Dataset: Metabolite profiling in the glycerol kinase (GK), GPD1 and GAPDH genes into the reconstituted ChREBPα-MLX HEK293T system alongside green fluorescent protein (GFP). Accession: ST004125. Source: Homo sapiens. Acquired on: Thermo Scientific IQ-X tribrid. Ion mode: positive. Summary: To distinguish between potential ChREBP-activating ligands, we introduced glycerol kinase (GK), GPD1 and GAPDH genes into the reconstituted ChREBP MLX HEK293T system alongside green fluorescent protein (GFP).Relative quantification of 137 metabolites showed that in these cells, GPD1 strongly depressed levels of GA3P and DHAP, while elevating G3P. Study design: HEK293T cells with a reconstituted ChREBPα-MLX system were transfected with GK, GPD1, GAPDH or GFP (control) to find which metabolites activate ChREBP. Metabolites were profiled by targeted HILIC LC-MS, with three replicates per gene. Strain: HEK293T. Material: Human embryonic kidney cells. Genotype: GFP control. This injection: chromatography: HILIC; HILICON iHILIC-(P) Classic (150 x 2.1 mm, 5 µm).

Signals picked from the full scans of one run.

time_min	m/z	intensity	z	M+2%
1.49	239.164	5.2e5	-	-
1.49	257.175	4.0e5	-	-
1.49	233.117	3.8e5	-	-
1.49	102.128	3.1e5	-	-
1.49	283.191	3.1e5	-	-
1.49	269.211	2.7e5	-	-
1.49	237.185	2.6e5	-	-
1.49	171.138	2.0e5	-	-
1.49	309.206	1.9e5	-	-
1.49	250.988	1.3e5	-	-
1.49	306.155	1.2e5	-	-
1.49	239.139	1.2e5	-	-
1.49	371.316	1.1e5	-	-
1.49	339.121	1.1e5	-	-
1.49	194.085	9.8e4	-	-
1.49	147.077	9.4e4	-	-
1.49	202.180	8.4e4	-	-
1.49	306.264	7.1e4	-	-
1.49	346.133	7.1e4	-	-
1.52	225.149	3.9e5	-	-
1.52	260.186	3.8e5	-	-
1.52	285.170	3.2e5	-	-
1.52	179.143	2.9e5	-	-
1.52	197.154	2.7e5	-	-
1.52	252.123	2.4e5	-	-
1.52	301.201	1.9e5	-	-
1.52	309.132	1.8e5	-	-
1.52	314.106	1.4e5	-	-
1.52	323.148	1.3e5	-	-
1.52	187.097	1.3e5	-	-
1.52	267.100	1.2e5	-	-
1.52	311.090	1.2e5	-	-
1.52	288.127	1.2e5	-	-
1.52	279.122	1.2e5	-	-
1.52	353.159	1.1e5	-	-
1.52	330.138	1.1e5	-	-
1.52	325.105	9.1e4	-	-
1.52	228.131	9.1e4	-	-
1.52	327.144	9.0e4	-	-
1.52	367.175	8.1e4	-	-
1.52	283.095	7.5e4	-	-
1.52	245.139	7.3e4	-	-
1.52	321.132	7.3e4	-	-
1.52	388.179	7.2e4	-	-
1.52	316.122	6.9e4	-	-
1.52	199.133	6.4e4	-	-
1.52	337.105	6.4e4	-	-
1.52	287.186	5.7e4	-	-
1.52	82.053	5.4e4	-	-
1.54	262.075	5.6e5	-	-
1.54	231.123	4.1e5	-	-
1.54	224.128	3.5e5	-	-
1.54	185.117	3.2e5	-	-
1.54	263.127	2.6e5	-	-
1.54	289.238	2.5e5	-	-
1.54	129.091	1.8e5	-	-
1.54	177.091	1.7e5	-	-
1.54	295.116	1.7e5	-	-
1.54	283.117	1.2e5	-	-
1.54	270.134	1.1e5	-	-
1.54	260.095	1.1e5	-	-
1.54	281.101	8.5e4	-	-
1.54	282.135	8.1e4	-	-
1.54	166.098	7.9e4	-	-
1.54	309.110	7.6e4	-	-
1.54	315.144	7.2e4	-	-
1.54	325.127	7.2e4	-	-
1.57	748.529	6.5e5	1	-
1.57	194.118	5.4e5	-	-
1.57	790.539	4.4e5	-	-
1.57	768.553	4.2e5	-	-
1.57	180.102	3.8e5	-	-
1.57	740.523	3.6e5	-	-
1.57	583.256	3.4e5	-	-
1.57	752.558	2.8e5	-	-
1.57	279.171	2.7e5	-	-
1.57	271.118	2.7e5	-	-
1.57	774.544	2.6e5	-	-
1.57	253.107	2.5e5	-	-
1.57	792.553	2.4e5	-	-
1.57	214.090	2.4e5	-	-
1.57	259.118	1.9e5	-	-
1.57	318.155	1.6e5	-	-
1.57	397.272	1.6e5	-	-
1.57	153.055	1.5e5	-	-
1.57	297.074	1.5e5	-	-
1.57	300.144	1.1e5	-	-
1.57	200.128	1.1e5	-	-
1.57	197.081	1.0e5	-	-
1.57	275.149	7.6e4	-	-
1.57	309.074	7.2e4	-	-
1.57	331.176	7.0e4	-	-
1.57	355.116	6.8e4	-	-
1.57	304.139	6.5e4	-	-
1.57	295.095	6.0e4	-	-
1.57	313.105	4.9e4	-	-
1.57	226.144	4.3e4	-	-
1.59	716.524	6.1e5	1	-
1.59	171.102	5.9e5	-	-
1.59	744.555	5.3e5	-	-
1.59	184.061	4.7e5	-	-
1.59	585.271	3.9e5	1	-
1.59	217.107	3.0e5	-	-
1.59	584.263	2.9e5	-	-
1.59	742.538	2.0e5	-	-
1.59	274.129	1.6e5	-	-
1.59	257.102	1.5e5	-	-
1.59	346.169	1.3e5	-	-
1.59	100.112	1.1e5	-	-
1.59	187.127	1.0e5	-	-
1.59	339.143	8.7e4	-	-
1.59	348.148	8.4e4	-	-
1.59	239.091	7.8e4	-	-
1.59	256.126	7.4e4	-	-
1.59	313.128	7.4e4	-	-
1.59	277.101	7.3e4	-	-
1.59	390.195	7.3e4	-	-
1.59	182.191	5.9e4	-	-
1.61	524.299	6.1e5	-	-
1.61	601.336	4.3e5	-	-
1.61	339.290	4.2e5	-	-
1.61	149.023	3.1e5	-	-
1.61	341.306	2.8e5	-	-
1.61	348.185	2.2e5	-	-
1.61	288.145	1.9e5	-	-
1.61	190.108	1.1e5	-	-
1.61	281.079	1.1e5	-	-
1.61	215.092	9.5e4	-	-
1.61	262.129	9.3e4	-	-
1.61	265.106	9.1e4	-	-
1.61	292.176	8.2e4	-	-
1.61	194.154	7.9e4	-	-
1.61	274.111	6.7e4	-	-
1.64	342.239	6.1e5	-	-
1.64	258.134	5.6e5	-	-
1.64	229.107	5.2e5	-	-
1.64	599.320	4.4e5	-	-
1.64	315.134	3.9e5	1	-
1.64	204.123	3.5e5	-	-
1.64	313.238	2.5e5	-	-
1.64	621.303	2.0e5	-	-
1.64	332.153	2.0e5	-	-
1.64	223.097	2.0e5	-	-
1.64	313.274	2.0e5	-	-
1.66	304.122	5.0e5	-	-
1.66	241.107	4.6e5	-	-
1.66	555.294	4.2e5	-	-
1.66	277.144	2.0e5	-	-
1.66	295.227	1.9e5	-	-
1.66	255.196	1.9e5	-	-
1.66	353.233	1.8e5	-	-
1.66	207.102	1.7e5	-	-
1.66	297.206	1.6e5	-	-
1.66	193.086	1.2e5	-	-
1.66	344.171	1.1e5	-	-
1.66	115.070	9.5e4	-	-
1.66	323.222	9.3e4	-	-
1.66	210.113	8.7e4	-	-
1.66	330.155	8.6e4	-	-
1.69	325.201	6.3e5	-	-
1.69	211.097	6.0e5	-	-
1.69	271.191	5.6e5	-	-
1.69	332.171	5.4e5	-	-
1.69	256.154	4.9e5	-	-
1.69	258.170	4.7e5	-	-
1.69	253.180	4.7e5	-	-
1.69	836.615	4.7e5	-	-
1.69	300.181	4.4e5	-	-
1.69	665.307	4.4e5	-	-
1.69	295.191	4.3e5	-	-
1.69	796.620	4.0e5	-	-
1.69	295.154	4.0e5	-	-
1.69	818.606	3.9e5	-	-
1.69	299.186	3.9e5	-	-
1.69	358.223	3.7e5	-	-
1.69	820.621	3.6e5	-	-
1.69	309.206	3.5e5	-	-
1.69	323.186	3.4e5	-	-
1.69	790.575	2.9e5	-	-
1.69	311.222	2.7e5	-	-
1.69	298.165	2.6e5	-	-
1.69	313.201	2.4e5	-	-
1.69	277.180	2.4e5	-	-
1.69	344.207	2.4e5	-	-
1.69	339.217	2.2e5	-	-
1.69	235.169	2.2e5	-	-
1.69	230.175	2.1e5	-	-
1.69	351.217	2.1e5	-	-
1.69	265.180	2.0e5	-	-
1.69	367.212	2.0e5	-	-
1.69	337.202	2.0e5	-	-
1.69	272.186	1.9e5	-	-
1.69	291.159	1.9e5	-	-
1.69	267.196	1.8e5	-	-
1.69	381.228	1.8e5	-	-
1.69	270.170	1.8e5	-	-
1.69	279.196	1.8e5	-	-
1.69	335.186	1.7e5	-	-
1.69	365.196	1.7e5	-	-
1.69	356.207	1.7e5	-	-
1.69	286.201	1.6e5	-	-
1.69	342.192	1.6e5	-	-
1.69	349.203	1.6e5	-	-
1.69	328.212	1.6e5	-	-
1.69	293.211	1.5e5	-	-
1.69	358.187	1.4e5	-	-
1.69	330.228	1.4e5	-	-
1.69	351.180	1.4e5	-	-
1.69	369.228	1.4e5	-	-
1.69	402.249	1.3e5	-	-
1.69	365.233	1.3e5	-	-
1.69	149.133	1.2e5	-	-
1.69	291.196	1.2e5	-	-
1.69	824.557	1.2e5	-	-
1.69	388.197	8.9e4	-	-
1.69	243.116	7.7e4	-	-
1.71	225.112	6.8e5	1	-
1.71	742.575	6.7e5	-	-
1.71	766.575	6.2e5	1	-
1.71	141.091	6.1e5	-	-
1.71	316.176	6.0e5	-	-
1.71	780.553	5.9e5	1	-
1.71	311.186	5.9e5	1	-
1.71	244.154	5.9e5	-	-
1.71	195.102	5.3e5	-	-
1.71	281.175	4.7e5	-	-
1.71	293.175	4.7e5	-	-
1.71	330.191	4.5e5	-	-
1.71	314.160	4.4e5	-	-
1.71	181.122	4.4e5	-	-
1.71	181.086	4.3e5	-	-
1.71	309.170	4.1e5	-	-
1.71	239.164	3.9e5	-	-
1.71	235.133	3.8e5	-	-
1.71	814.631	3.6e5	1	-
1.71	339.180	3.3e5	-	-
1.71	87.400	3.3e5	-	-
1.71	325.165	3.2e5	-	-
1.71	307.191	2.9e5	-	-
1.71	184.073	2.7e5	-	-
1.71	316.212	2.7e5	-	-
1.71	221.117	2.7e5	-	-
1.71	212.165	2.7e5	-	-
1.71	267.122	2.5e5	-	-
1.71	242.139	2.5e5	-	-
1.71	360.239	2.3e5	-	-
1.71	290.196	2.3e5	-	-
1.71	320.207	2.3e5	-	-
1.71	285.133	2.1e5	-	-
1.71	314.196	2.1e5	-	-
1.71	353.196	2.1e5	-	-
1.71	321.170	1.9e5	-	-
1.71	199.133	1.8e5	-	-
1.71	307.154	1.8e5	-	-
1.71	223.169	1.7e5	-	-
1.71	263.164	1.7e5	-	-
1.71	328.176	1.7e5	-	-
1.71	800.617	1.6e5	-	-
1.71	337.164	1.6e5	-	-
1.71	161.133	1.5e5	-	-
1.71	293.138	1.4e5	-	-
1.71	257.175	1.4e5	-	-
1.71	372.202	1.4e5	-	-
1.71	383.207	1.2e5	-	-
1.71	381.191	1.1e5	-	-
1.71	321.207	1.0e5	-	-
1.71	376.197	9.8e4	-	-
1.71	399.238	9.7e4	-	-
1.74	690.544	6.7e5	-	-
1.74	328.223	6.7e5	-	-
1.74	81.394	6.6e5	-	-
1.74	297.170	6.5e5	1	-
1.74	193.122	6.5e5	-	-
1.74	744.554	6.2e5	1	-
1.74	265.144	5.7e5	-	-
1.74	774.599	5.5e5	1	-
1.74	720.552	5.5e5	1	-
1.74	84.509	5.4e5	-	-
1.74	81.396	5.3e5	-	-
1.74	754.537	5.2e5	1	-
1.74	207.138	4.4e5	-	-
1.74	374.218	4.1e5	-	-
1.74	84.511	4.1e5	-	-
1.74	279.159	3.9e5	-	-
1.74	299.149	3.6e5	-	-
1.74	151.112	3.4e5	-	-
1.74	84.285	3.3e5	-	-
1.74	249.149	3.3e5	-	-
1.74	183.138	3.1e5	-	-
1.74	302.160	3.1e5	-	-
1.74	329.197	2.9e5	-	-
1.74	81.506	2.8e5	-	-
1.74	297.133	2.7e5	-	-
1.74	84.620	2.5e5	-	-
1.74	360.202	2.5e5	-	-
1.74	228.196	2.5e5	-	-
1.74	84.287	2.4e5	-	-
1.74	155.070	2.3e5	-	-
1.74	311.149	2.3e5	-	-
1.74	260.186	2.1e5	-	-
1.74	304.212	1.9e5	-	-
1.74	355.212	1.9e5	-	-
1.74	230.139	1.8e5	-	-
1.74	221.154	1.8e5	-	-
1.74	388.234	1.8e5	-	-
1.74	355.175	1.7e5	-	-
1.74	343.175	1.6e5	-	-
1.74	175.112	1.5e5	-	-
1.74	357.191	1.5e5	-	-
1.74	147.117	1.4e5	-	-
1.74	390.213	1.4e5	-	-
1.74	247.133	1.2e5	-	-
1.74	419.229	1.1e5	-	-
1.74	397.222	1.0e5	-	-
1.74	217.122	9.8e4	-	-
1.74	369.191	9.5e4	-	-
1.76	269.175	6.8e5	1	-
1.76	243.123	6.6e5	-	-
1.76	315.181	6.3e5	-	-
1.76	237.149	6.3e5	1	-
1.76	255.159	6.2e5	1	-
1.76	111.081	6.2e5	-	-
1.76	251.164	5.6e5	1	-
1.76	692.523	5.6e5	1	-
1.76	205.122	4.5e5	-	-
1.76	227.092	4.4e5	-	-
1.76	313.165	4.3e5	-	-
1.76	341.196	4.2e5	-	-
1.76	113.060	4.0e5	-	-
1.76	327.181	3.8e5	-	-
1.76	123.117	3.6e5	-	-
1.76	770.510	3.6e5	-	-
1.76	169.122	3.6e5	-	-
1.76	125.096	3.5e5	-	-
1.76	243.159	3.3e5	-	-
1.76	237.112	3.2e5	-	-
1.76	798.541	3.0e5	-	-
1.76	346.187	2.9e5	-	-
1.76	376.234	2.6e5	-	-
1.76	327.217	2.5e5	-	-
1.76	346.223	2.5e5	-	-
1.76	148.043	2.4e5	-	-
1.76	219.138	2.1e5	-	-
1.76	125.060	2.0e5	-	-
1.76	135.081	2.0e5	-	-
1.76	111.044	1.7e5	-	-
1.76	796.526	1.7e5	-	-
1.76	231.123	1.7e5	-	-
1.76	390.249	1.7e5	-	-
1.76	301.201	1.6e5	-	-
1.76	189.128	1.4e5	-	-
1.76	165.128	1.3e5	-	-
1.76	238.108	1.3e5	-	-
1.76	143.107	1.1e5	-	-
1.76	329.160	1.1e5	-	-
1.76	129.091	1.0e5	-	-
1.76	254.183	7.6e4	-	-
1.79	157.086	6.8e5	-	-
1.79	301.165	6.6e5	-	-
1.79	251.139	6.0e5	1	-
1.79	167.107	5.4e5	-	-
1.79	109.101	4.6e5	-	-
1.79	281.138	4.1e5	-	-
1.79	279.094	3.6e5	-	-
1.79	215.092	3.6e5	-	-
1.79	99.044	3.3e5	-	-
1.79	261.133	3.0e5	-	-
1.79	273.170	2.9e5	-	-
1.79	287.186	2.9e5	-	-
1.79	107.086	2.6e5	-	-
1.79	135.117	2.4e5	-	-
1.79	262.129	2.1e5	-	-
1.79	298.186	2.0e5	-	-
1.79	153.127	2.0e5	-	-
1.79	149.096	1.8e5	-	-
1.79	191.107	1.8e5	-	-
1.79	99.081	1.7e5	-	-
1.79	133.101	1.7e5	-	-
1.79	259.118	1.6e5	-	-
1.79	404.229	1.6e5	-	-
1.79	93.070	1.6e5	-	-
1.79	343.212	1.5e5	-	-
1.79	233.154	1.5e5	-	-
1.79	161.096	1.4e5	-	-
1.79	341.159	1.3e5	-	-
1.81	109.065	6.6e5	-	-
1.81	139.112	5.9e5	-	-
1.81	227.164	5.9e5	-	-
1.81	215.128	5.6e5	-	-
1.81	213.149	5.5e5	-	-
1.81	199.097	5.0e5	-	-
1.81	209.154	4.6e5	-	-
1.81	190.053	4.1e5	-	-
1.81	273.134	3.9e5	-	-
1.81	273.091	3.8e5	-	-
1.81	177.128	3.2e5	-	-
1.81	232.155	3.1e5	-	-
1.81	151.075	2.7e5	-	-
1.81	311.090	2.7e5	-	-
1.81	275.149	2.5e5	-	-
